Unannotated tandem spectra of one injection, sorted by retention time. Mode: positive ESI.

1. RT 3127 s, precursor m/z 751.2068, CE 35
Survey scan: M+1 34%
       MZ  Relative
 271.1120        69
 272.1561        43
 273.0753        21
 433.1294         5
 434.1190         6
 435.0887         8
 475.0168         2
 476.2010         3
 477.1578         5
 503.2947         4
 504.3388         4
 505.2724         5
 519.1062        37
 520.1593        73
 521.0922       100
 667.0388         3
 735.1226         5

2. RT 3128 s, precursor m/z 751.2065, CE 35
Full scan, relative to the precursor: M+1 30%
       MZ  Relative
 271.0544        55
 272.0618        40
 273.1382        23
 432.9985         4
 434.0699         4
 435.2209         6
 477.2014         3
 503.1086         3
 504.1807         4
 505.1945         4
 519.0934        35
 520.0986        61
 521.1704       100
 667.1442         4
 735.1099         4

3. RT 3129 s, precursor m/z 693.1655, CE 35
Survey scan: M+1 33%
       MZ  Relative
 271.1038       100
 272.0780         7
 445.1224         3
 475.1436         3
 501.1054         2
 519.1360        35
 520.1995         4
 607.0822        14
 649.0329         3
 675.1447         4

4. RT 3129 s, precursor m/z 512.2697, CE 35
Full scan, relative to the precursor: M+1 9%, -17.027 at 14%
       MZ  Relative
 163.1445        30
 276.2246        12
 283.0964        18
 297.3267         8
 302.8350        11
 320.3204        45
 320.9438       100
 338.7922        98
 340.7191         7
 356.3494        10
 359.0757         7
 452.3186        13
 455.3757        11
 462.0554        11
 466.3490        21
 473.2519        25
 480.1746         7
 484.3360        11
 485.3692        12
 494.3283        64
 495.2946        17
 503.9674        28

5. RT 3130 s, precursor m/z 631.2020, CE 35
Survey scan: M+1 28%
       MZ  Relative
 257.1530         9
 271.1464         7
 292.1293         7
 304.8103         6
 324.2764        15
 335.6985         8
 340.2429         6
 366.3507         6
 378.2197         7
 389.2496        13
 478.2348        10
 482.3265        17
 544.1469        13
 572.2491        29
 586.3737        15
 587.5543         9
 588.4888        37
 596.2776        18
 597.3746         8
 600.4748         9
 602.2413         6
 614.2375       100

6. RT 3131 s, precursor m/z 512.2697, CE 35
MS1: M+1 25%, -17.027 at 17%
       MZ  Relative
 156.9574        14
 159.0089        13
 162.9052         9
 225.2222         4
 265.0814         4
 315.3660         5
 319.1136        21
 320.1639        18
 320.9005        87
 332.7582         3
 338.8434       100
 347.3129         5
 401.0436         9
 441.6786         4
 452.2908         4
 477.3450         5
 480.1326         8
 482.3511         5
 484.2047         5
 494.3438        63
 495.1227        15
 497.0243         4

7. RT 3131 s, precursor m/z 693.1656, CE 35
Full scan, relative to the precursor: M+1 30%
       MZ  Relative
 271.0518       100
 272.0512        78
 273.0912        67
 314.1631         3
 315.1851         9
 407.0671         2
 434.1611         2
 435.1197         3
 447.1296         2
 503.1960         3
 519.1132        14
 520.0540        19
 521.1603        52
 563.2505         3
 608.3287         4
 609.0888        28
 651.1002         6
 663.2191         2
 676.4732         2
 677.2452        20

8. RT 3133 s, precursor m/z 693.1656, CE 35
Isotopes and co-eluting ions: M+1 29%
       MZ  Relative
 271.0926       100
 272.0881        70
 273.1075        43
 315.1394        11
 434.1905         2
 435.2089         3
 446.1715         2
 447.2448         4
 477.1807         4
 519.0872        11
 520.2324        27
 521.0909        39
 563.0872         5
 608.0862         6
 609.1544        24
 651.2567         4
 676.2438         4
 677.2734         8

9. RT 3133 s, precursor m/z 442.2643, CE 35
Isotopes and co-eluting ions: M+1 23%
       MZ  Relative
 162.8932        11
 183.9487         4
 205.1358         9
 239.2581         3
 240.9893        11
 259.3265         8
 262.3216         5
 263.0739         4
 294.9870       100
 376.0193         6
 376.7852         5
 383.3461         5
 386.8755         4
 396.3437         4
 398.1208        15
 401.3444         3
 401.9790         5
 414.4915         4
 423.8316        16
 424.4476        97
 425.3098         9
 425.9172         7

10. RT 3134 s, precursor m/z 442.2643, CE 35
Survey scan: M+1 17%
       MZ  Relative
 146.0448         6
 162.8585        16
 166.1945         7
 258.0277         6
 262.7073        35
 292.0218        13
 292.8930        79
 295.0078       100
 309.0168        19
 310.0310         4
 361.3860         8
 367.1503         8
 368.3393         9
 382.2303        11
 395.9251         6
 406.3645         6
 412.2062        10
 419.1910         4
 424.0193        61
 424.7053        44
 427.6732         7
 428.3004         7

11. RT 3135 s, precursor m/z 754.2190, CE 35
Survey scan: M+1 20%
       MZ  Relative
 271.0221        57
 272.0579        58
 273.0863        34
 274.0280        18
 433.1125         3
 434.1262         6
 435.1372         7
 436.1456         3
 476.2377         3
 477.1066         3
 504.1487         3
 505.1396         3
 506.1979         4
 519.1849        20
 520.1339        48
 521.1244        81
 522.1044       100
 591.3256         9
 592.4503         5
 668.0804        11
 736.1907         6

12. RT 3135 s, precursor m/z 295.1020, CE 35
       MZ  Relative
  96.9192        16
 115.0215        30
 133.0408        26
 144.9982         8
 152.0888         7
 159.1923         7
 162.8816        15
 177.0390        18
 207.1353         7
 217.9409         7
 231.1298         8
 234.7522         7
 237.0843        42
 249.1574        20
 250.2552         7
 259.0644        30
 263.1081        14
 267.1271        72
 275.6921         6
 277.2261       100
 278.2178        10
 279.9938        12

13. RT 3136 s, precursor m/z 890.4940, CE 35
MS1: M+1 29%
       MZ  Relative
 436.2129         3
 462.3046         5
 517.7872         6
 552.4446         2
 570.3240         4
 621.4925         7
 623.5894         3
 639.4599         2
 692.5103         3
 709.0803         3
 710.3950        17
 718.2108         2
 728.3005       100
 749.4338         3
 783.4558         3
 800.2908         2
 806.3012         2
 829.7152         2
 836.6745         2
 846.2324         4
 872.2956        17
 873.0209         3

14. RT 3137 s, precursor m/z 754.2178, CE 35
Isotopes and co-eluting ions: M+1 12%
       MZ  Relative
 271.1147        51
 272.1458        60
 273.0698        34
 274.0491        10
 434.1873         3
 435.0703         5
 436.1423         3
 476.2125         3
 477.0750         2
 503.2904         4
 504.2031         6
 505.1892         3
 506.1263         5
 519.0695        20
 520.1107        58
 521.1077        75
 522.1684       100
 591.6040         4
 592.4860         2
 667.9907         5
 735.6956         2
 736.3749         3

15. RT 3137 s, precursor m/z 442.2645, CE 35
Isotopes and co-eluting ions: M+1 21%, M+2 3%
       MZ  Relative
 258.8956        17
 259.9658        20
 262.9008         9
 263.7350        13
 277.0104         7
 290.7507         7
 293.0872        28
 294.1279        23
 295.1443        27
 296.0120        29
 301.3534         4
 310.2392         5
 314.9607         6
 352.2399         9
 372.0416         4
 391.3705         6
 399.0997        27
 407.3219        11
 413.2849         9
 416.2666         9
 423.9925        16
 425.3639       100

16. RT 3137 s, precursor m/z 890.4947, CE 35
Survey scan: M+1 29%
       MZ  Relative
 301.1229        10
 474.3964        13
 516.8030        11
 549.9820        16
 552.0346         8
 575.2226         8
 594.9589        12
 605.5278        23
 623.5549         8
 639.4716         9
 686.2685         7
 691.2462        10
 710.1893        30
 725.5132        22
 728.3853       100
 743.5849        15
 758.4738         8
 774.2510         8
 802.4620         8
 854.5341        24
 872.4777        27
 881.1852         7

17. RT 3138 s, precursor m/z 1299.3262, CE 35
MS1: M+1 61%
       MZ  Relative
 509.2605        59
 569.2480        47
 791.4905        24
 889.9446       100
 931.1069        29
1105.3732        79
1123.4695        88
1190.4961        41
1212.9294        36
1221.5973        38
1280.3728        74

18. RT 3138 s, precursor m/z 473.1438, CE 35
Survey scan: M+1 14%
       MZ  Relative
 150.9066         5
 175.1015         4
 197.2406         5
 236.1230       100
 264.1542        38
 265.1557         5
 277.0128         4
 309.0047        37
 310.3718         8
 311.2561         9
 317.1193         5
 334.2827        11
 335.2600        25
 336.1794        12
 337.1008         7
 359.9969         4
 371.3083         4
 385.2816         8
 427.3874        11
 428.8260         5
 455.2073        42
 464.0575         6

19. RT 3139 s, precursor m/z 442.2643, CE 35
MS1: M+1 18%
       MZ  Relative
 132.8611        11
 146.0472         6
 197.1147         8
 225.2179        10
 248.8045         5
 254.9681         6
 258.8224        12
 281.1571         8
 293.8571        23
 294.8240        25
 295.9922        28
 351.4213         5
 367.2637         5
 370.1271        11
 378.9055         9
 383.2171         5
 397.1680         5
 399.3259        17
 411.0772        20
 424.7269        16
 425.5049       100
 428.2342        12

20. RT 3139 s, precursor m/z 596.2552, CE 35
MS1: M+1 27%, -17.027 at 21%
       MZ  Relative
 230.8962        48
 248.8123        77
 263.2556        21
 273.1553         9
 301.2613        14
 302.1686        46
 303.0217        10
 349.1902        21
 367.1416        39
 371.0349        10
 385.0755        48
 388.4362        23
 389.0816        64
 406.3113        17
 407.0055       100
 420.2023         9
 424.3000        30
 424.9740        50
 460.4221         8
 464.0981        11
 552.4556        17
 578.3687        18

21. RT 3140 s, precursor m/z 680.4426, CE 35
       MZ  Relative
 234.9514        15
 264.9161        11
 271.0949        10
 272.1855        12
 273.1939         4
 301.2928         7
 322.9958         9
 367.0443         7
 434.1213         8
 455.0584         9
 467.9449         6
 498.7934         9
 542.4048         5
 561.0631        11
 589.5254         5
 626.7679         6
 630.5792         5
 644.4186         5
 648.2468        21
 662.2248        34
 663.0274       100
 663.7807         9

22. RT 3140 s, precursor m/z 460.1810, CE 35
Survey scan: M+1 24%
       MZ  Relative
 135.1030         4
 162.9503         4
 195.0742       100
 219.0122        12
 229.9438         2
 248.0835         9
 261.2000         5
 266.2429         6
 285.0952         5
 303.0804         8
 360.9023         2
 388.8374         8
 406.4925         3
 407.2383         6
 421.5179         3
 424.8659         4
 442.4576        17
 443.3762         3

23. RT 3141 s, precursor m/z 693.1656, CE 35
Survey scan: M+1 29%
       MZ  Relative
 271.0725        20
 272.1270        16
 273.0738         5
 299.1295         7
 315.1607       100
 477.2173         4
 519.0989         6
 520.0840         8
 521.2087         4
 563.0592        38
 608.2953         4
 609.0671        10
 677.2089         2

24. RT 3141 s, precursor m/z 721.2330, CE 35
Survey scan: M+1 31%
       MZ  Relative
 271.0630       100
 433.0382        43
 559.2342         8

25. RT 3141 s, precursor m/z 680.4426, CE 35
       MZ  Relative
 221.2012        11
 234.9581        20
 271.1594        17
 272.1924        10
 274.0991        10
 278.9238        10
 301.1182        12
 322.8555        12
 366.9832        13
 410.9796        18
 455.0256        19
 499.0942         8
 517.4870        18
 557.0690        14
 561.2479        10
 627.0942        13
 636.3916        11
 644.5189         8
 647.5533         9
 648.2513        37
 662.1590        60
 663.2493       100

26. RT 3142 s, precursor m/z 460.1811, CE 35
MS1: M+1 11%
       MZ  Relative
 154.1483         3
 163.0119        11
 195.0898       100
 219.1221         3
 234.9370         3
 237.2998         2
 261.2560         4
 266.1315        10
 285.2183         5
 303.1172        12
 371.0041         2
 389.0290         3
 401.1589         3
 406.9796         7
 425.2286         4
 442.1646         9
 443.2088         4

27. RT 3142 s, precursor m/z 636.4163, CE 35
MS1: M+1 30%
       MZ  Relative
 190.9429         6
 234.8891         9
 239.0534         5
 253.1184         6
 265.0221         7
 278.9025        37
 297.2829         5
 309.1919         7
 321.1622         5
 322.9536        19
 340.9946        44
 366.9045        36
 381.0718        55
 385.1317        57
 424.8780       100
 429.0714         5
 442.1495         7
 469.0243         7
 591.8898         6
 600.3015         6
 618.1621        57
 619.2310         5

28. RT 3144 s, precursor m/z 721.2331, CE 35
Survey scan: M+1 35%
       MZ  Relative
 271.0681       100
 272.1436        18
 433.0386        49
 434.1491        13
 559.2202        12
 560.1834         5

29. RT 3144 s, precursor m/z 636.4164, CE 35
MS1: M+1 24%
       MZ  Relative
 195.1207        12
 234.7481        18
 239.1326        14
 265.1693        17
 278.9922        33
 283.2391         9
 295.9796         7
 297.0996        20
 309.1629        10
 322.8788        56
 325.0973        13
 336.9861        14
 341.1960        70
 366.8519        44
 381.0856       100
 385.2408        73
 398.2582        10
 425.0046        85
 442.1085        12
 469.3763         7
 600.1553        12
 618.3409        51

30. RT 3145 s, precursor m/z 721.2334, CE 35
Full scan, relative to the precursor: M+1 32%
       MZ  Relative
 271.0732       100
 272.1316        24
 433.0557        49
 434.1335        18
 559.1890        11
 560.2136         8

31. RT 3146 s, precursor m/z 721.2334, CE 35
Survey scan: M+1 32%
       MZ  Relative
 271.0759       100
 272.0612        66
 273.0609        48
 301.1828         9
 417.2693         3
 433.1039        28
 434.0947        39
 435.0922        50
 445.0786         6
 530.3480         2
 549.1669         8
 558.3200         5
 560.2169         6
 561.1923        13
 576.4163         3
 705.3342         6

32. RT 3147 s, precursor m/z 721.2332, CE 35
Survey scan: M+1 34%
       MZ  Relative
 271.0579       100
 272.0426        79
 273.1184        44
 301.1336        13
 416.1185         2
 433.0576        29
 434.0532        26
 435.1198        51
 445.2527         6
 541.6533         2
 542.8170         3
 549.0404         4
 558.4358         4
 559.2482         4
 560.3672         6
 561.2827        20
 576.3755         2
 637.1573         3
 705.2160         8

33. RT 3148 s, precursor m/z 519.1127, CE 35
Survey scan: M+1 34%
       MZ  Relative
 187.1492         4
 271.1579       100
 433.1257        20
 475.1979         4
 501.2059         3

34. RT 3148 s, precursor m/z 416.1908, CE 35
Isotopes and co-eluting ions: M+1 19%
       MZ  Relative
 177.2170        20
 248.2259         9
 248.8961        26
 281.1908        14
 284.2606         7
 290.9448         7
 292.2520         9
 310.2768        21
 330.2667        10
 338.2504        10
 354.2420         8
 355.4061        22
 356.1762        15
 358.2640         8
 363.9209        10
 371.4380        16
 374.3222        20
 379.7482        15
 388.2583        13
 389.4566        21
 398.3521       100
 400.2813        28

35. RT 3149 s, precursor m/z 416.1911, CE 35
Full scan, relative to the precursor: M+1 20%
       MZ  Relative
 132.9680        62
 199.1149        15
 254.1336        38
 299.1196        17
 317.3660        26
 319.1062        28
 326.2269        32
 331.6952        26
 353.9030        27
 360.3328        16
 366.1926        51
 371.4290        20
 372.2369        18
 388.1383        24
 389.3866        19
 392.0215        17
 392.8046        33
 393.8885        21
 398.6800       100
 401.1932        35
 407.1985        37
 414.2312        17

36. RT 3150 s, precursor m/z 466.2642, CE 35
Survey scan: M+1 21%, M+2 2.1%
       MZ  Relative
 130.9281        10
 147.0999         7
 162.0643         7
 174.0006         8
 210.1104         6
 219.1382        13
 270.2195         7
 295.1054        10
 296.0319         6
 299.2855         6
 310.3729        10
 315.0182        13
 333.3306        10
 361.2556        14
 362.4006         6
 381.3397         6
 409.2538         8
 423.3976        41
 439.2491        27
 449.1621       100
 450.7631        10
 458.8156        15

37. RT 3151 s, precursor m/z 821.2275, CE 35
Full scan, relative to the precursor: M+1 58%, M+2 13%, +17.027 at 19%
       MZ  Relative
 271.0764        15
 287.1542       100
 291.0849        10
 305.1351        14
 325.1495        15
 337.0833        14
 355.1832        90
 372.9504        30
 487.1819         9
 517.0062        64
 519.2916        22
 534.8369        42
 535.4558        32
 657.3523        25
 696.9691        10
 771.0668        23
 772.6144        34
 777.0242        11
 789.4206        13
 797.1219        10
 802.1129        11
 803.1241        44

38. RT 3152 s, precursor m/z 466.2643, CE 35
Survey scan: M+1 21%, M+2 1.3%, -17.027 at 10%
       MZ  Relative
 173.1579        18
 178.9697        15
 180.0547        11
 219.1891        11
 233.2416        12
 252.1268        18
 258.2148        12
 259.9567        18
 282.2077        14
 288.2808       100
 295.0880        24
 317.8812        24
 332.9966        13
 365.3678        11
 396.4064        15
 399.7486        14
 405.3494        16
 417.2232        14
 423.2237        33
 449.1642        74
 449.8438        23
 458.5417        23

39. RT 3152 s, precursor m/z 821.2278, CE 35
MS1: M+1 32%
       MZ  Relative
 255.1737         7
 287.1260       100
 305.0816         7
 325.0243        19
 337.2261        42
 355.1403        73
 363.3843         7
 372.9617        33
 447.7410         6
 487.0396        19
 499.0261        12
 517.1298        90
 535.0837        61
 622.9580         7
 658.0834         9
 659.4694         8
 772.8195        16
 773.4559         7
 785.3892         9
 789.1935        17
 801.8926        10
 802.9557        77

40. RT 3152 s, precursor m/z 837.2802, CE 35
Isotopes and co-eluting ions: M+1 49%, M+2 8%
       MZ  Relative
 271.0388        57
 403.2543         3
 433.1417         9
 519.0551       100
 589.2280         3
 651.0560         8
 819.3998        12

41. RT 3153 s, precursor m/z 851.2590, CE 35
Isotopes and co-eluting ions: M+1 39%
       MZ  Relative
 271.1305        68
 433.1422        10
 519.1297       100
 585.3055         2
 603.3586        10
 833.0720         7

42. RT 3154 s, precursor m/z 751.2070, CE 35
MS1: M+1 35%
       MZ  Relative
 271.0243        75
 272.0627        56
 314.1629         2
 433.0374         3
 434.1219         4
 486.2553         3
 503.2370         6
 504.2167        13
 519.2263        71
 520.0822       100
 666.0106         2
 733.9788         2

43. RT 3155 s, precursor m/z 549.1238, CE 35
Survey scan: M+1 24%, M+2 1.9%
       MZ  Relative
 301.1113       100
 463.0719         6

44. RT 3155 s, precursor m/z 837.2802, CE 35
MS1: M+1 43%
       MZ  Relative
 271.0292        60
 313.1155         2
 432.9749        10
 475.1498         2
 519.1049       100
 589.2613         2
 651.1393        14
 819.1101         8

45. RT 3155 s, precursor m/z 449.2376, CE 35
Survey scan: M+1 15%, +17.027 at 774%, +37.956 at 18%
       MZ  Relative
 203.0212         4
 250.9344         4
 255.2707        16
 272.2037         6
 284.1784         4
 285.0551         4
 287.1229        63
 299.9598         4
 313.2954         4
 359.2192         9
 364.7934         5
 389.3698         8
 395.3402         8
 402.3170         6
 405.3436         8
 413.1775         7
 414.2487         5
 421.3228         5
 431.2485       100
 432.1570         8
 434.4251        14
 435.8196         8

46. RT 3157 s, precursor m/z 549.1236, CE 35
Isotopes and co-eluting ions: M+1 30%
       MZ  Relative
 301.0789       100
 463.0947         6

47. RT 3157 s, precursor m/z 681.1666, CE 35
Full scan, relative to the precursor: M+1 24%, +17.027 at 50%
       MZ  Relative
 258.0919         2
 286.0665         7
 301.0857       100
 433.2231         3
 463.0175         4
 505.1187         3
 513.0864         4
 549.0358        47
 595.1251         7
 663.1867         2

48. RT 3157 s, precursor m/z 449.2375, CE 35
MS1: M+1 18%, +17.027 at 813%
       MZ  Relative
 209.9977         9
 237.2009         6
 255.2397        32
 284.9030         6
 287.2466        38
 293.0601         6
 299.3343         8
 313.3665        11
 315.1812         8
 325.2135         4
 337.3017         5
 361.0714        10
 363.2258         6
 365.4456         6
 385.3636         4
 405.0650        10
 413.0999        11
 414.4025        15
 417.2339         6
 431.1432       100
 432.4237         8
 434.2898        10

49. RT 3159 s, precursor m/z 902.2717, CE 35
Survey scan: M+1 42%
       MZ  Relative
 319.0292         6
 362.0509         8
 452.1519        12
 463.2740         3
 586.3190        11
 588.4863         6
 632.0657         7
 635.3887         3
 682.0934         6
 696.5113         6
 710.0418         9
 720.1994        13
 722.5910         8
 731.0962         9
 740.2957       100
 786.1011         5
 818.0541         4
 821.1630         3
 848.4207         5
 857.3339         6
 858.7579         7
 884.3931         4

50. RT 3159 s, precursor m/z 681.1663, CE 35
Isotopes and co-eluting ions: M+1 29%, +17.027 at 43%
       MZ  Relative
 258.0946         3
 286.1577        11
 301.0853       100
 433.1215         2
 463.2075         5
 505.1408         5
 513.1271         3
 531.1553         2
 549.1263        55
 595.0331         7
 662.4230         2

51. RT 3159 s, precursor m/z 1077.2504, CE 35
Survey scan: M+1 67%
       MZ  Relative
 679.6975       100
 753.2281        26
 767.4980        44
 769.1137        19
 785.1722        14
 789.5072        66
 887.8519        29
 896.1946        14
 914.2031        16
 915.0095        31
 930.3003        27
 942.7423        23
 947.2822        70
1028.5115        37
1042.4246        25
1059.1687        28

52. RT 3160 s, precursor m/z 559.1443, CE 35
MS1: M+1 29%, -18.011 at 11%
       MZ  Relative
 192.2288        11
 231.0559        24
 265.2281        15
 271.2499        14
 273.1650        26
 275.2519        15
 293.2159        17
 363.1652        22
 379.0800        18
 395.3276        73
 455.4883        12
 462.2138        13
 468.8051        14
 470.1096        13
 514.1918        18
 515.2701        26
 523.4733        13
 526.3011        14
 528.5156        17
 540.3575        65
 541.2613       100
 549.7108        15

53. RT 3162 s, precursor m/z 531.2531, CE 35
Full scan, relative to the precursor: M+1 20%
       MZ  Relative
 233.1488         3
 251.0779         6
 253.2220         3
 261.3059        18
 368.1328         2
 368.9645         2
 372.1398         2
 384.1896        12
 390.1827         3
 401.9163         5
 450.1993         2
 468.2133         5
 473.2529        74
 487.0853         7
 495.2130         3
 513.2173       100
 514.1487         5

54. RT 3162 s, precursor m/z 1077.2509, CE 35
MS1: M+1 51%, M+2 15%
       MZ  Relative
 499.3076        22
 614.4539        82
 664.9799        39
 671.2033        59
 723.4392        52
 768.3513        67
 789.0336        22
 896.8954        42
 897.5524        57
 913.2704        22
 914.3118        37
 945.1074        32
 956.8693        60
 963.9290        75
1015.5244        32
1027.3606       100
1032.9272        86
1036.0173       100
1046.2847        47
1058.2626        39

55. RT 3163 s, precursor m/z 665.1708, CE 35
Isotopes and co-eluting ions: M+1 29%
       MZ  Relative
 271.0176       100
 313.2023         3
 433.1569         3
 515.1118         3
 533.1153        59
 565.1383         3

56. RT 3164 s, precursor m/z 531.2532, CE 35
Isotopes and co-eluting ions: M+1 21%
       MZ  Relative
 252.9689         3
 261.2394        23
 298.1350         2
 332.2966         2
 349.3600         3
 351.3276         3
 374.7527         3
 384.2837        13
 399.3683         3
 401.2147         2
 402.3283        10
 440.1614         4
 460.3598         5
 468.0988         7
 473.1949        81
 487.3279         2
 495.0831         6
 503.1702         2
 512.5145         5
 513.2918       100
 514.4374         3
 515.9850         6

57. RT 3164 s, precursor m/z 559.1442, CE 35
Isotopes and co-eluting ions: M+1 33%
       MZ  Relative
 213.0723        10
 230.8981        23
 256.2917         8
 271.2340        16
 273.2068        34
 291.2576        18
 359.0382        13
 363.0933        13
 377.2088        15
 395.2056        21
 398.7739         8
 430.3411         9
 471.4223         8
 477.7668        13
 512.3183        11
 513.1758        10
 514.3739        22
 515.2997        36
 522.9646        41
 540.0425        26
 541.1549       100
 542.4771        10

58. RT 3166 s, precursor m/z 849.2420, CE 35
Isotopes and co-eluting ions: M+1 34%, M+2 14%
       MZ  Relative
 271.1525        43
 433.0678         6
 475.2284         3
 519.1252       100
 565.1426        11
 583.1978         8
 687.3759         3
 787.1587        23
 813.1589         7
 830.4853         2
 831.1945        48

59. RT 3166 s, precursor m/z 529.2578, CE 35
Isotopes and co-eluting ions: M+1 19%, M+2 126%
       MZ  Relative
 250.9963        11
 261.1184        24
 277.0927         5
 289.0564         5
 367.3017         8
 382.2785        10
 397.3291         5
 441.4279         5
 443.2836        10
 468.8978         4
 470.7796        23
 471.3799        68
 475.5593         6
 480.2592         4
 485.0961         5
 487.5188         6
 493.2645        19
 496.8932         6
 502.4980         4
 511.3338       100
 512.3265         5
 513.5267         6

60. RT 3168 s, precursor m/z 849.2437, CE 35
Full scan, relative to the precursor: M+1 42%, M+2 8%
       MZ  Relative
 271.1302        45
 433.0821         4
 475.1081         2
 519.0640       100
 547.2296         3
 561.2494         2
 565.1926        10
 583.1181         9
 787.1786        21
 813.2166         6
 831.1766        58

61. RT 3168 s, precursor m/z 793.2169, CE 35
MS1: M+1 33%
       MZ  Relative
 271.0060        87
 433.1140         9
 475.2332         3
 519.1148       100
 545.2580         5
 707.1013         2

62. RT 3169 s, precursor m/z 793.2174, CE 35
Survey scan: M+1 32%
       MZ  Relative
 271.0551        89
 433.1388         9
 475.1607         3
 501.1493         2
 519.1368       100
 545.2845         5
 707.1494         3
 775.0955         4

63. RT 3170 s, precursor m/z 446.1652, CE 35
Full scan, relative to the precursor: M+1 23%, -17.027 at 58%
       MZ  Relative
 132.9832         7
 146.9750         6
 181.0713         7
 204.9574        32
 247.2024        22
 285.1960         5
 298.9027         6
 302.2517         5
 342.3561         6
 344.1941         6
 351.1790         5
 371.9690        17
 375.0958         8
 382.1851         9
 393.0726        38
 397.2232        15
 405.3815         4
 414.3491         9
 415.3246         7
 421.4273        12
 428.4656        42
 429.1158       100

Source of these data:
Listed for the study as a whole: Petroselinum crispum, blank sample
Acquired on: LTQ-FT (Thermo Fisher Scientific)
Sample: organism: Petroselinum crispum; tissue: shoot; treatment: greenhouse grown, 34S labeled; cultivar: Paramount
Data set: LC-MS analysis of parsley
